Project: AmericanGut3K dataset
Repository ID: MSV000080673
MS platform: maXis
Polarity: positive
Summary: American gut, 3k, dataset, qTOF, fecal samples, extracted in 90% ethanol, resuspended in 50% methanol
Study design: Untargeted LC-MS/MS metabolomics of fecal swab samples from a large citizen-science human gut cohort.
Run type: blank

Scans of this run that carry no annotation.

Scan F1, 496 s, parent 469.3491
81.0700 3
108.9575 3
123.0824 3
155.0205 8
171.0153 24
221.1044 4
239.1139 17
240.1207 4
240.1506 2
268.2647 3
412.3926 3
433.3708 2
451.4210 3
466.3924 2
466.5267 5
467.3703 10
467.5452 5
469.3496 100

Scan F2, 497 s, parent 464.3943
89.0588 13
99.1139 9
107.0754 7
133.0854 24
195.1200 15
200.0388 7
223.0697 11
419.3759 100
420.3842 30
421.3841 13
445.4023 13
447.3701 14
447.4129 34
448.3853 7
448.4073 10
449.3941 16
462.4203 21
464.3889 41

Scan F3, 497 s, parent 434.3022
98.9851 53
123.1184 12
182.9960 20
197.0109 83
198.9920 24
213.0056 72
214.0049 23
214.9858 52
217.0025 28
229.0023 100
231.0204 33
232.9988 62
233.9988 17
247.0119 94
248.0115 31
267.0904 21
281.1036 28
434.3004 77

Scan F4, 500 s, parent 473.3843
138.0128 6
139.0202 6
155.0181 21
156.0173 6
171.0135 100
185.0288 6
189.0283 5
213.0020 8
223.1162 8
239.1145 15
240.1171 5
389.2874 7
407.3037 5
433.3005 13
434.2908 7
471.3237 7
471.3746 22
473.3856 19

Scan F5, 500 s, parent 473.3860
137.0055 11
153.0042 14
155.0182 17
156.0197 14
157.0166 6
171.0143 100
172.0148 27
173.0117 11
223.1153 10
230.0082 6
239.1130 37
240.1172 12
389.2834 11
407.3000 8
433.3005 22
470.3837 7
471.3716 42
473.3853 33

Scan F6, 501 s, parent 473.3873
97.1008 5
121.0145 6
153.0052 12
155.0189 27
156.0245 7
171.0144 100
172.0111 13
173.0130 8
221.1019 8
223.1154 11
239.1140 37
311.2948 6
389.2970 8
407.3143 11
409.3023 6
433.2960 14
455.3594 9
471.3649 36

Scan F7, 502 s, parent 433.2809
98.9837 46
197.0125 85
198.9883 28
210.9898 18
213.0062 97
214.0046 12
214.9855 39
217.0020 23
229.0013 67
230.0016 16
230.9764 10
231.0170 29
232.0189 11
232.9963 52
233.9937 12
247.0131 100
267.0895 15
281.1057 15

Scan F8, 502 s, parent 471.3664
137.0084 17
153.0063 8
155.0204 17
171.0140 100
173.0098 9
173.0615 5
177.1573 5
189.0236 18
197.0142 6
221.1011 5
223.1179 13
239.1158 34
240.1142 6
389.2936 6
390.3473 6
433.2968 11
469.3898 40
471.3698 41

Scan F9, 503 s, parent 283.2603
84.0915 6
85.0286 7
93.0725 2
95.0856 3
109.1023 7
121.1042 7
135.1146 5
167.1381 3
214.2113 4
242.2774 4
247.2408 3
249.2612 3
265.2499 2
283.2629 100

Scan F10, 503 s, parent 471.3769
137.0075 5
153.0015 13
155.0178 15
170.0313 6
171.0129 100
172.0164 10
207.0844 5
221.1022 8
223.1180 7
239.1195 36
240.1195 10
267.0963 5
335.3391 5
407.3033 21
433.3029 6
454.3624 7
469.3910 25
471.3714 38

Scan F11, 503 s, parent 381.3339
87.0439 2
90.0669 2
93.0713 2
95.0868 2
100.0802 3
111.1214 3
117.0922 3
129.0499 6
131.0299 3
135.1127 2
145.0424 4
232.0004 2
335.2845 2
363.3185 6
364.3311 4
379.3304 3
379.3975 2
381.3311 100

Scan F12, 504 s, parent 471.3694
97.1012 10
137.0063 13
153.0022 16
155.0187 22
171.0134 100
172.0142 13
173.0060 9
221.0977 6
228.9931 6
239.1129 55
240.1235 6
241.1073 8
379.3097 6
434.3038 6
445.4097 6
468.3795 8
469.3838 78
471.3661 68

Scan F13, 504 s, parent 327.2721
77.0053 16
95.0178 46
95.0900 10
113.0255 17
155.1774 8
163.0932 15
167.0645 10
195.1387 8
221.1389 10
235.1686 13
250.9988 11
272.2358 8
281.1632 9
283.2665 12
284.2841 10
310.3181 10
325.3106 16
327.2683 100

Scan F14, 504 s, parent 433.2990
98.9836 22
169.0377 5
197.0116 33
198.9889 11
213.0087 29
214.0061 6
214.9876 11
215.0150 6
217.0020 19
229.0016 23
229.9998 14
231.0182 16
232.9969 37
247.0109 25
248.0119 16
281.1046 9
283.0846 9
433.2979 100

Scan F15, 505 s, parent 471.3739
105.0758 5
153.0079 10
155.0201 35
171.0132 100
172.0161 15
221.1076 6
223.1193 12
232.9939 10
239.1138 28
240.1115 9
265.2597 7
357.3550 5
407.3018 13
433.2977 11
433.4170 5
468.3834 5
469.3884 68
471.3699 58

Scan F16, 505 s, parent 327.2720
77.0051 22
95.0172 60
96.0133 8
97.0661 8
109.0301 8
113.0267 13
139.1131 7
148.0914 7
171.1805 10
201.1695 7
235.1783 8
252.1464 9
283.1549 6
292.2986 7
320.1020 7
325.1942 8
325.3261 20
327.2725 100

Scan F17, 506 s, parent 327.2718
77.0052 27
81.0720 6
85.1012 7
95.0173 40
97.0974 6
109.0340 7
113.0263 11
147.0736 7
187.2241 6
217.1586 8
222.2215 6
259.2105 6
283.1900 10
283.2855 6
284.2712 6
310.2867 7
325.2998 12
327.2708 100

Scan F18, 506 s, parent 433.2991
98.9852 19
182.9968 7
194.9944 7
197.0116 48
198.0121 9
198.9953 10
213.0076 29
214.9861 19
217.0012 13
229.0005 32
231.0170 9
232.9971 15
233.9968 8
247.0126 38
248.0169 8
249.0153 8
281.1047 8
433.2992 100

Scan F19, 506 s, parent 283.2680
81.0692 61
82.0719 57
83.0889 100
85.1025 84
99.0814 64
111.1194 59
121.1022 80
123.1165 64
189.1637 50
200.1922 48
221.8877 45
224.8745 66
228.9091 57
241.2681 61
242.2863 55
250.9061 59
259.8749 48
266.2553 68

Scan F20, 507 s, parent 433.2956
98.9858 17
179.0008 6
194.9954 8
196.9774 8
197.0111 40
198.9924 12
213.0069 23
214.0096 6
214.9856 20
217.0021 9
229.0018 27
231.0161 20
232.9975 27
247.0121 35
248.0130 13
249.0025 6
267.0901 9
433.2986 100

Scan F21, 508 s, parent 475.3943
137.0071 15
153.0043 22
155.0186 70
157.0161 12
171.0131 100
172.0131 32
213.0075 15
214.9843 10
223.1176 24
224.1150 13
239.1115 27
241.1145 13
247.0164 11
407.2956 13
433.3031 37
434.3133 14
472.3691 16
473.3898 12

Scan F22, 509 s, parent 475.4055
137.0090 15
155.0195 26
171.0132 100
172.0112 9
173.0132 10
197.0129 8
223.1219 11
229.0003 10
232.9983 10
239.1145 25
240.1123 12
267.0872 7
391.3044 7
407.2993 13
408.3045 7
433.3032 10
473.3851 13
475.3990 48

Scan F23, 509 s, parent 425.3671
85.0646 25
91.0638 26
95.0882 29
99.0830 28
127.1065 30
136.1212 27
150.0484 25
167.0547 100
205.1174 24
232.9899 32
265.0967 25
308.3763 29
335.3382 29
405.3756 34
407.3905 38
408.3529 27
409.4112 70
423.3414 45

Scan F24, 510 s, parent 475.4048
109.1037 11
137.0077 8
153.0023 20
155.0177 39
171.0138 100
172.0107 11
173.0130 18
195.1832 11
210.9881 8
213.0072 12
219.1823 10
223.1179 12
239.1096 25
247.0125 16
407.3072 16
433.3006 29
473.3950 11
475.4019 53

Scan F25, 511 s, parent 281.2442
83.0487 85
85.0284 70
95.0863 61
97.0657 61
97.1066 58
133.0854 91
155.1521 100
189.1665 52
202.1336 82
204.0561 79
223.2017 88
236.8797 48
259.8990 94
263.2405 67

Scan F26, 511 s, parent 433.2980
98.9852 15
116.9941 4
194.9976 4
197.0114 18
198.9920 8
213.0062 16
214.0070 4
214.9844 12
217.0021 9
229.0013 17
231.0178 11
232.0193 4
232.9975 14
247.0127 30
248.0089 4
267.0884 11
301.0980 6
433.3001 100

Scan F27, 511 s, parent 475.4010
98.9837 8
116.9957 6
137.0093 9
153.0051 8
155.0206 27
156.0180 6
171.0139 100
172.0142 6
173.0125 7
230.0000 6
239.1183 7
240.1161 8
247.0123 7
407.3038 6
433.2933 11
434.2968 7
473.3771 6
475.4072 16

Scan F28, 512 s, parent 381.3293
87.0450 4
111.0873 3
125.0961 3
129.0473 3
145.0431 19
177.0870 3
190.9982 3
226.1869 2
347.2860 4
359.3258 6
362.3077 3
363.3222 3
364.3318 3
365.3123 2
365.3452 3
379.3632 8
379.4001 5
381.3304 100

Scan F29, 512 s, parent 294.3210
83.0458 3
89.0615 6
97.1010 5
111.0862 5
112.0229 3
123.9544 3
126.0857 3
149.1327 6
170.1650 4
171.0816 5
175.1441 4
203.1196 3
219.1442 3
275.2774 3
276.2209 3
277.2217 3
292.3011 7
294.3170 100

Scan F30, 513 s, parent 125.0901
84.0570 17
125.0888 100

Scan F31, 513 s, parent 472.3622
137.0083 7
151.0212 6
153.0016 15
155.0202 25
156.0219 9
171.0145 100
173.0186 7
189.0273 9
193.0635 7
211.1851 6
239.1105 25
391.3072 6
433.2991 24
434.3164 5
443.3423 9
453.3346 6
469.3925 12
470.3987 15

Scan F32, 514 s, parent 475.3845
155.0190 39
171.0134 100
172.0155 16
173.0179 6
197.1914 7
223.1177 8
232.9955 14
235.1743 6
239.1134 18
341.2752 6
391.3071 8
407.3045 10
408.2982 8
433.2957 23
435.2825 10
472.3761 8
473.3142 11
473.4091 12

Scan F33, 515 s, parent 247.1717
108.0663 8
124.0874 100
125.0923 5
126.0939 5
146.0422 6
148.0891 24
193.1419 5
206.1287 3

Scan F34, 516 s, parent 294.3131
81.0584 3
81.9919 5
99.0494 4
139.0780 2
178.0774 3
183.1434 4
202.1006 3
225.0425 3
237.1823 4
262.3176 3
277.2124 7
283.0366 2
288.7515 5
292.3004 4
294.3144 100

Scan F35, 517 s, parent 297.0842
96.0872 42
99.1154 32
116.0779 26
122.1003 30
211.1658 31
223.0316 37
223.1546 26
225.0516 78
225.1642 38
227.0149 49
228.0241 29
232.9947 31
253.2188 31
267.0005 49
283.0308 90
283.1790 30
295.2341 66
295.3195 100

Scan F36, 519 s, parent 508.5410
97.1028 5
109.1022 4
119.0869 6
153.0076 4
167.1452 4
171.0146 7
177.1274 4
183.1248 3
239.1153 4
256.2609 5
282.2800 5
283.1708 3
284.2973 3
439.3441 8
505.4960 3
506.3419 5
506.4080 5
508.5477 100

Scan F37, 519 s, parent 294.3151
81.0706 3
95.0839 3
97.1010 3
109.0988 5
159.0984 6
171.9800 5
175.1122 4
205.1280 3
235.1989 5
254.2799 3
267.0029 7
275.1947 3
292.2941 4
294.3168 100

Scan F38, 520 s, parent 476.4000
98.9827 12
137.0081 9
153.0028 28
155.0188 36
157.0135 7
171.0135 100
172.0129 15
173.0152 8
198.9888 9
223.1172 14
239.1133 22
329.3036 7
391.3015 9
433.3035 11
473.3571 11
474.3592 7
474.4224 8
476.4052 28

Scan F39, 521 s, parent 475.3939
98.9855 11
153.0052 23
155.0174 54
170.0370 10
171.0144 100
172.0146 10
173.0133 9
190.0291 11
191.0272 11
197.0144 18
213.0112 10
231.0185 19
239.1102 20
247.0089 23
407.3056 9
433.2932 11
473.3030 15
473.4011 18

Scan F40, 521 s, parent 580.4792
87.0442 7
89.0607 16
97.0961 5
109.0708 5
117.0959 5
133.0858 16
201.1703 4
283.1759 13
311.1729 5
345.2746 4
441.2860 5
481.0969 5
535.4521 17
536.4661 8
559.5145 7
577.5613 10
578.3040 5
580.4764 100

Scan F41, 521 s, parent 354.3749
85.0649 7
123.0894 9
132.1325 6
133.0894 5
151.0844 7
163.1393 8
169.9888 4
236.2439 6
284.3022 10
285.2984 11
296.3282 6
311.1609 7
334.1045 4
337.9134 4
352.2683 8
352.3231 9
354.3752 100

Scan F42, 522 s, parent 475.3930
98.9838 10
137.0076 14
153.0064 6
155.0164 23
171.0137 100
172.0131 7
189.0242 8
197.0126 14
198.9903 6
223.1135 16
229.0045 10
232.9943 8
239.1155 24
407.3028 12
433.2989 6
460.4478 6
473.3030 8
473.3803 11

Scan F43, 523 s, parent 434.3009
98.9845 37
116.9941 24
197.0099 42
198.9906 19
213.0065 59
214.0089 15
214.9858 35
215.9863 25
217.0042 23
229.0026 52
231.0158 25
232.9954 58
233.9945 15
247.0108 79
248.9912 14
249.0197 14
267.0934 24
434.3009 100

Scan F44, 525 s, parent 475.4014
137.0089 5
153.0053 12
155.0177 24
171.0138 100
172.0135 9
173.0117 6
198.9930 5
214.9883 8
221.1051 6
223.1154 19
228.9997 5
239.1131 16
240.1182 11
247.0126 9
391.3018 5
407.3012 6
473.3728 10
475.3998 42

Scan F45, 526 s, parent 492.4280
89.0567 25
133.0862 22
171.0145 25
175.1486 14
195.1241 31
204.0943 12
223.1190 12
239.1119 21
447.4029 100
448.4076 48
449.3986 19
474.4651 12
475.3955 42
475.4597 25
476.4050 25
476.4445 16
490.4409 17
492.4254 89

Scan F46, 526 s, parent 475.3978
98.9839 12
153.0032 15
155.0190 20
156.0183 9
157.0152 9
171.0134 100
172.0153 15
173.0121 9
197.0206 8
240.1149 7
241.1126 6
391.2780 6
391.3095 8
392.3065 7
407.2981 12
433.3066 10
473.3997 10
473.4327 7

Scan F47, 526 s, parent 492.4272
83.0874 6
85.1025 8
89.0613 14
97.0975 7
121.0993 6
133.0867 16
167.0664 7
171.0146 31
195.1234 21
239.1152 6
407.3056 7
447.4011 100
448.4088 32
449.4229 7
475.4039 20
476.3981 10
490.4777 7
492.4251 43

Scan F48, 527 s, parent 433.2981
98.9839 11
180.9801 4
194.9959 5
196.9746 3
197.0112 26
198.9923 7
213.0064 17
214.9864 12
217.0011 8
229.0008 21
231.0164 17
232.9965 13
247.0120 23
248.0109 4
249.0088 3
267.0882 5
281.1035 7
433.2983 100

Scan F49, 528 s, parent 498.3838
83.0887 13
87.0439 12
153.0060 23
155.0172 51
171.0137 100
172.0159 16
203.1260 18
223.1176 9
232.9682 9
239.1132 10
376.3214 9
475.3982 41
476.4220 11
477.4034 12
495.5819 12
496.3820 10
496.4175 10
498.3837 80

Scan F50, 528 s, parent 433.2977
98.9849 9
194.9954 4
197.0112 23
198.0127 4
198.9908 9
213.0063 18
214.9878 8
216.9996 10
229.0017 22
229.9997 5
231.0150 11
232.9963 17
247.0120 24
248.0133 4
267.0898 6
281.1053 9
301.0960 4
433.2987 100

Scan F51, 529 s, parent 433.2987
98.9840 11
194.9975 4
197.0120 16
198.9902 11
213.0054 16
214.0055 5
214.9863 13
217.0020 6
229.0008 19
230.0023 6
231.0149 12
232.9983 11
247.0119 29
248.0098 4
248.9938 4
267.0919 8
281.1039 7
433.2990 100

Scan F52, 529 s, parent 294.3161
95.0896 3
123.1190 2
124.1103 3
139.0033 2
181.1605 2
208.1688 2
254.2059 3
261.2180 3
292.2958 12
292.3393 3
292.6828 2
294.3152 100

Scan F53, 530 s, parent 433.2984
98.9845 8
197.0119 26
198.9902 12
213.0072 22
214.9865 18
216.9996 9
229.0010 16
230.0024 3
231.0164 11
232.9972 14
247.0114 24
248.0137 4
248.9893 4
249.0082 3
267.0887 8
281.1053 8
351.1823 3
433.2984 100

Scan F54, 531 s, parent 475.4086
98.9853 14
137.0079 16
153.0018 17
155.0184 50
156.0189 7
171.0141 100
172.0153 18
189.0224 9
223.1149 9
229.0008 7
232.9915 7
239.1150 12
392.3076 8
407.3039 16
433.3011 19
458.4463 8
473.2786 8
475.4033 69

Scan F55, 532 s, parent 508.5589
167.1443 23
171.0174 68
179.1726 22
205.1967 32
239.1968 23
239.2399 22
256.2651 95
284.1788 24
284.2938 100
298.3105 24
310.3221 23
313.2614 25
337.2664 22
339.6754 22
469.3177 35
490.4625 31
506.4288 31
506.5204 28

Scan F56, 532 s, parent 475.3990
97.1028 17
123.1178 11
138.0130 10
153.0049 21
155.0183 36
156.0187 16
171.0149 100
172.0159 25
173.0102 8
239.1168 11
248.2055 9
253.0394 10
407.3043 20
421.2456 9
433.3050 10
473.3188 8
473.3617 15
475.3978 100

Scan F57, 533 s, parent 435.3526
85.0998 10
98.9649 10
98.9850 100
116.9935 54
149.0234 11
165.1363 10
213.0089 10
217.0085 24
229.0029 9
247.0063 11
267.1732 22
321.3363 6
396.4290 6
417.2240 6
418.4003 10
433.2985 32
433.4125 7
433.4631 7

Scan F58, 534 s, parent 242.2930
77.0063 63
95.0205 44
105.0708 40
117.0498 79
139.1235 42
143.0484 40
184.1364 100
185.0987 50
200.1335 42

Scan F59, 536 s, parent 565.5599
81.0299 11
89.0616 15
95.0864 19
117.0886 35
157.1029 13
281.3007 23
282.2785 55
283.2838 21
299.3128 11
309.3201 12
310.3134 24
327.3354 15
504.4359 11
562.5173 15
563.4127 25
563.4839 17
563.5153 11
565.5676 100

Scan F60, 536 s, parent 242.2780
109.0991 59
139.1225 72
143.1628 91
163.1361 100
168.1575 84
170.0621 84
185.1016 94
240.7655 69

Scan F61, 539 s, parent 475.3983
98.9833 27
137.0082 31
153.0034 16
154.0034 16
155.0185 45
156.0212 14
171.0147 100
173.0104 22
221.0984 24
223.1128 11
239.1118 39
257.1280 13
267.1683 11
407.3106 11
408.3018 17
439.3467 11
473.3551 18
475.4016 85

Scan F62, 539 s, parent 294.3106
101.0616 3
111.1155 3
127.0764 3
137.1367 2
165.1238 3
183.1385 3
264.2708 2
278.2181 3
292.2932 2
294.3136 100

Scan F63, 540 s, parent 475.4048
116.9939 10
154.0109 8
155.0181 34
156.9945 10
171.0147 96
172.0154 28
189.0277 12
223.1167 12
239.1107 21
241.1274 10
328.2779 8
354.7039 8
392.3013 9
408.3020 12
409.3042 9
460.4554 10
473.3598 13
475.4031 100

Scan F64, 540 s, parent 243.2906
80.0577 11
81.0683 21
85.1031 45
95.0199 7
117.0479 22
124.0879 9
131.0824 11
139.1244 6
151.0410 11
171.0821 7
171.9234 15
175.0759 7
187.0923 6
202.1320 9
202.2122 9
219.0802 12
227.1720 8
243.2867 100

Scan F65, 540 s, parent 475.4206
114.1276 5
121.0658 5
153.0022 21
155.0199 34
156.0146 9
171.0146 100
172.0113 8
223.1155 13
240.1151 8
249.2257 7
267.1669 7
339.3352 5
408.3019 5
460.4660 7
461.4438 7
472.3515 6
473.3143 15
473.4908 6

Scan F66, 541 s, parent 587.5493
79.0564 11
108.0891 9
113.0587 9
117.0911 8
121.1021 12
163.1431 8
175.1336 16
189.1166 9
194.0882 12
214.1416 8
228.8252 9
233.1843 10
291.2172 12
439.3430 9
523.3846 9
567.4988 14
585.4575 18
587.5522 100

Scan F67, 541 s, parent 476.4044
98.9852 16
137.0103 9
151.1503 9
153.0030 9
155.0207 19
157.0155 9
167.0517 8
171.0146 100
172.0091 9
173.0114 14
174.0121 7
188.1464 7
223.1182 23
239.1136 12
240.1226 9
241.1053 7
435.3528 9
476.4047 29

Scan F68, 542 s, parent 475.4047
98.9837 9
137.0078 7
139.1108 6
155.0179 29
156.0167 7
171.0125 100
172.0175 8
177.1271 9
189.0213 6
217.1969 6
223.1127 7
239.1144 7
391.3076 20
392.3064 10
473.3061 12
473.3438 8
473.4463 7
475.4036 74

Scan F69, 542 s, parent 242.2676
85.0995 100
143.0490 20
149.1387 27
153.1176 24

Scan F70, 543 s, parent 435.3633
95.0859 8
98.9835 100
116.9962 43
150.0665 7
197.1888 6
210.9912 8
213.0099 10
218.1859 8
225.1830 9
229.0024 11
233.0031 7
247.0091 13
254.2281 7
281.1039 9
336.3368 6
417.3999 8
433.3023 15
433.3944 9

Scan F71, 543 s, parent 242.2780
85.1025 100
86.1071 77
117.0449 37
149.1130 56
169.0979 44
183.0893 35
206.1469 47
226.1717 50

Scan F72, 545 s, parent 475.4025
98.9834 10
111.0603 10
137.1283 11
153.0051 12
155.0200 38
171.0140 90
173.0173 16
238.2143 12
239.1166 11
323.2979 9
326.3073 11
374.3389 12
391.1539 12
407.2958 9
434.4308 9
473.3061 12
473.3330 18
475.3975 100

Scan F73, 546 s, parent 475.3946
137.0093 21
138.0069 5
139.0244 9
155.0188 74
156.0203 9
171.0153 100
172.0124 12
173.0132 17
185.1528 8
223.1236 10
239.1093 20
278.2829 8
321.2259 5
333.3087 6
391.3105 10
459.4393 8
473.3163 8
473.4239 11

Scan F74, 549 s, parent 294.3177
105.0703 3
111.1200 4
159.0685 2
191.0881 3
192.0939 3
201.1586 3
209.1381 4
235.1349 3
253.2128 2
277.1607 2
278.7528 2
292.2995 4
294.3162 100
